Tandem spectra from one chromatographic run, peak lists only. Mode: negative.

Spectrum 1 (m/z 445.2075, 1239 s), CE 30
mz = [59.0139,95.9027,201.0744,313.2473,351.7911];
ab = [100,54,61,59,55];

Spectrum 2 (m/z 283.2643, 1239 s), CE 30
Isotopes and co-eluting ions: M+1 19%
mz = [283.1841,283.1979,283.2642,283.3285,283.3469];
ab = [1,1,100,1,1];

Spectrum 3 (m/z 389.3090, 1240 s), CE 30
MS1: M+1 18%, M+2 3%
mz = [59.0138];
ab = [100];

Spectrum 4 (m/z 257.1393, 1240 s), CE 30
mz = [153.0932,157.9649,181.9482,203.9749,222.9840,240.8521,257.1410];
ab = [45,29,32,46,32,30,100];

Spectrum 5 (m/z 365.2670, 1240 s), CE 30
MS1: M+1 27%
mz = [59.0138,156.0730,283.2641,365.2665];
ab = [12,7,100,15];

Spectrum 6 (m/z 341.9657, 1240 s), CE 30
mz = [59.0137,68.9957,112.9855,303.3508];
ab = [16,19,100,11];

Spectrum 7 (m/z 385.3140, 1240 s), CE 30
mz = [59.0139,127.0159,369.2829,385.3109];
ab = [45,24,100,59];

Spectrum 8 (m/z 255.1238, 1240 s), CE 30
mz = [255.1628,255.2008,255.2328];
ab = [1,4,100];

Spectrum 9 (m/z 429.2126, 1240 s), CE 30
mz = [59.0139,134.0779,207.0552,293.0645,299.9251,329.3849,369.2833];
ab = [51,19,18,22,19,22,100];

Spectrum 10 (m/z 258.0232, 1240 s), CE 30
mz = [61.9881,71.0961,87.0964,173.0458];
ab = [85,74,72,100];

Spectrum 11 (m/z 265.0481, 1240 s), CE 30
mz = [57.0091,96.0909,100.0569,121.0299,177.1154];
ab = [30,29,31,100,31];

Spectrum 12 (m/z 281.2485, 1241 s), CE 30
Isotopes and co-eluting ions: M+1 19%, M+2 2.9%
mz = [281.1410,281.1832,281.2486,281.3119,281.3305];
ab = [1,1,100,1,1];

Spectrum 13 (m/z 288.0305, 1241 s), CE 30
mz = [59.0138,185.9623,203.9730,227.9730,228.9794];
ab = [100,5,12,16,4];

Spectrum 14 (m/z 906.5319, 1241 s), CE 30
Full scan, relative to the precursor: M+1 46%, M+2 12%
mz = [167.1433,512.7792,596.4473,651.7872];
ab = [85,97,96,100];

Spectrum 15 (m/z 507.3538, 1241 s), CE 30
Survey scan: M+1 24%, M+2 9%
mz = [59.0139,76.9266,203.6433,454.3976];
ab = [100,22,23,27];

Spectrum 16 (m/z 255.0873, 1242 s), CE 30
mz = [173.0441];
ab = [100];

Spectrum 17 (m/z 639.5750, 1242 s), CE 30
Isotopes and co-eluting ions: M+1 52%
mz = [68.1734,74.7418,120.5933,132.4232,144.1693,278.3376,310.8671];
ab = [81,80,85,75,88,100,78];

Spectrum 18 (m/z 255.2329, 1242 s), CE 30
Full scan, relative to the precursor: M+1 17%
mz = [173.0452,255.2328];
ab = [1,100];

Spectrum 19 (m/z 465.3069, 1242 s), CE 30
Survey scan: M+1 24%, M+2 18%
mz = [59.0138,81.8388,89.6631,99.7691,138.0346,149.4753,191.4913,405.2859];
ab = [100,5,6,5,5,5,4,36];

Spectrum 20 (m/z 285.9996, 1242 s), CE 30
mz = [59.0138,102.0244,225.9806,273.0560];
ab = [100,8,17,8];

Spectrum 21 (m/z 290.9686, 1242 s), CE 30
mz = [57.2977,59.0139,61.9883,80.6148,127.0017];
ab = [3,11,100,3,6];

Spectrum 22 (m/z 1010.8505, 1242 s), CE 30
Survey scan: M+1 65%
mz = [281.2497,295.2643,424.0990,732.5999,1010.8430];
ab = [30,100,6,7,36];

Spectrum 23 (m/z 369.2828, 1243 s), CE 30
mz = [59.0139,80.0225,99.0088,369.2840];
ab = [22,11,14,100];

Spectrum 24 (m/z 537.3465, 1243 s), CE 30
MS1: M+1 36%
mz = [57.3005,59.0138,83.5026,477.3247];
ab = [34,100,37,77];

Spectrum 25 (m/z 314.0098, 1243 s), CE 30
mz = [59.0138,87.0086,91.0221,251.1508];
ab = [88,54,100,50];

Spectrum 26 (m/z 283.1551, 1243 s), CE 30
mz = [283.1988,283.2642,283.3470];
ab = [1,100,1];

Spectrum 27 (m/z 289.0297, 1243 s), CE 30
mz = [59.0138,60.0173,61.9882,143.1774,186.9640,203.9752,204.9745,228.9741,229.9845];
ab = [100,8,4,2,3,3,6,10,3];

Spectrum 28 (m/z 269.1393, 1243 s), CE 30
mz = [59.0139];
ab = [100];

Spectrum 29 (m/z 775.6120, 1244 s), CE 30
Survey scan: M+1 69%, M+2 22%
mz = [122.8307,335.0782,715.5924,715.7468,716.5930];
ab = [4,5,100,4,25];

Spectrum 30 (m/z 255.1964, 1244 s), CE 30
mz = [255.1626,255.2000,255.2327];
ab = [1,4,100];

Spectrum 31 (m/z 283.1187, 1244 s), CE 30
mz = [282.2531,283.1989,283.2643,283.3468];
ab = [1,1,100,1];

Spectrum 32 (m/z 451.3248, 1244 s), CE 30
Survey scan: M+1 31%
mz = [58.8815,75.1288,93.8645,121.0296,233.5126,271.2298];
ab = [11,13,11,100,12,12];

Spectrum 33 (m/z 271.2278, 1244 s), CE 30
mz = [266.1201,271.2274];
ab = [36,100];

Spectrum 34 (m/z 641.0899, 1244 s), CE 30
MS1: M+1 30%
mz = [79.9430,94.9974,142.8458];
ab = [79,92,100];

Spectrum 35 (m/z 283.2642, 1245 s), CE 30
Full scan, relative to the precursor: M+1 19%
mz = [283.1980,283.2641,283.3467];
ab = [1,100,1];

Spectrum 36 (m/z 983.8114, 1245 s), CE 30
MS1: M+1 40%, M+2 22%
mz = [137.1373,255.2329,256.2381,283.2650];
ab = [8,100,11,47];

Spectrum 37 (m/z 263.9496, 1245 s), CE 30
mz = [56.6638,67.7597,69.1309,114.1042,150.5486,220.3248,233.8669];
ab = [78,82,81,78,100,78,80];

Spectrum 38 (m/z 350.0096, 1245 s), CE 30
mz = [59.0138,79.7620,90.1581,106.2565,121.0296];
ab = [31,15,13,13,100];

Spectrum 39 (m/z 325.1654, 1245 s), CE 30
mz = [59.0136,125.9391,225.1494,255.0811,294.2267,325.1691];
ab = [31,29,40,29,31,100];

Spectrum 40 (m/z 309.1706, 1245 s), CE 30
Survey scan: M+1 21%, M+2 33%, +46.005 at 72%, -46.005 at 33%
mz = [59.8968,61.9884,98.0247,257.2105,309.1734];
ab = [61,68,77,65,100];

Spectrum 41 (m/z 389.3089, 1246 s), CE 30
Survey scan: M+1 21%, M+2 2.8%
mz = [59.0139];
ab = [100];

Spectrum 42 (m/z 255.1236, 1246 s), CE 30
mz = [173.0451];
ab = [100];

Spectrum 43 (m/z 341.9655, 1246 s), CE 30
mz = [59.0137,61.9882,65.0662,65.0710,68.9956,112.9854,273.2456];
ab = [15,13,10,10,12,100,10];

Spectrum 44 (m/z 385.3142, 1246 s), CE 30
mz = [91.0223,257.1975,329.2885,369.2817,385.3112];
ab = [43,33,36,99,100];

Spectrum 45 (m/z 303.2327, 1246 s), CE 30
mz = [59.0139,73.9916,180.0883,303.2311];
ab = [100,28,28,80];

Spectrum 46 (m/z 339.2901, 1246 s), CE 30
mz = [54.1058,54.1675,58.1756,114.1907,316.9258,339.2884];
ab = [16,17,16,18,21,100];

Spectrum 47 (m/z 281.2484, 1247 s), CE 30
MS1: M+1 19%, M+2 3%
mz = [281.1411,281.1829,281.2485,281.3305];
ab = [1,1,100,1];

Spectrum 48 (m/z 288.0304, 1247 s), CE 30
mz = [59.0138,185.9623,203.9730,227.9731,228.9808];
ab = [100,5,12,16,4];

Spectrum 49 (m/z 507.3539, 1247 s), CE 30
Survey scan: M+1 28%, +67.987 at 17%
mz = [59.0139,71.9590,166.9307,447.3370];
ab = [100,24,24,24];

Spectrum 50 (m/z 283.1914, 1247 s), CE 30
mz = [283.1989,283.2642];
ab = [1,100];

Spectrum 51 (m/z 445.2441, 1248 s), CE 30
mz = [59.0139,122.9172,200.2383,258.9683];
ab = [100,50,55,58];

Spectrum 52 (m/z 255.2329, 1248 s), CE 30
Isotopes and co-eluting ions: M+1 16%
mz = [255.1228,255.1616,255.2005,255.2329,255.2868,255.3040];
ab = [1,1,4,100,1,1];

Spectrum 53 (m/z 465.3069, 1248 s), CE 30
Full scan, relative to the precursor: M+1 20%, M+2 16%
mz = [59.0138,126.9480,405.2877,439.4005];
ab = [100,7,39,6];

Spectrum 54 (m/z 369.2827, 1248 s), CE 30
mz = [59.0140,59.0184,99.0088,369.2816];
ab = [25,11,20,100];

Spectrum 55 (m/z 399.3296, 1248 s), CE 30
mz = [59.0139,88.9276,102.1297,383.2993,399.3333];
ab = [100,52,47,55,77];

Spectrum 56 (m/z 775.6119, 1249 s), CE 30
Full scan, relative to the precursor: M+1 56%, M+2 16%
mz = [121.7154,715.5923,716.5984];
ab = [5,100,19];

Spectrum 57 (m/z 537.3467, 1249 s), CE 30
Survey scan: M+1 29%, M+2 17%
mz = [59.0137,226.8434,241.8531,461.4230,477.3265];
ab = [69,40,44,42,100];

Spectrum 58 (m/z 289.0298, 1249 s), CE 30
mz = [59.0138,60.0170,115.0910,121.0294,204.9749,228.9739,229.9846];
ab = [100,12,2,3,10,12,3];

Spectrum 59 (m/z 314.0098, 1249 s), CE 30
mz = [59.0137,87.0092,89.1146,91.0221,124.1288,176.9343,196.9561,222.2388,293.1274];
ab = [69,47,42,100,39,36,40,36,40];

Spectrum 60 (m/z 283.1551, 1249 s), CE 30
mz = [283.2643,283.3470];
ab = [100,1];

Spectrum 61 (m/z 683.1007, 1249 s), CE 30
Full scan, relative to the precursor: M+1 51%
mz = [86.2030,122.6868,192.5657,374.2533,623.7077];
ab = [87,83,90,84,100];

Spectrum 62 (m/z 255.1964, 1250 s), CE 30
mz = [173.0458,255.1998];
ab = [12,100];

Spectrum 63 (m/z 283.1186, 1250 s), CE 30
mz = [282.2523,283.2643,283.3470];
ab = [1,100,1];

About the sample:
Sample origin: Caenorhabditis elegans
Mass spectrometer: Thermo Orbitrap ID-X Tribrid
Medium: NGM plates with OP50, 51 mM NaCl
Method: negative mode lipidomics, C18
Material: whole worms (day 1 adults)
Time: day 1 adult
Genotype: osm-8(dr170) mutant
This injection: sample source: C.Elegans tissue
Study: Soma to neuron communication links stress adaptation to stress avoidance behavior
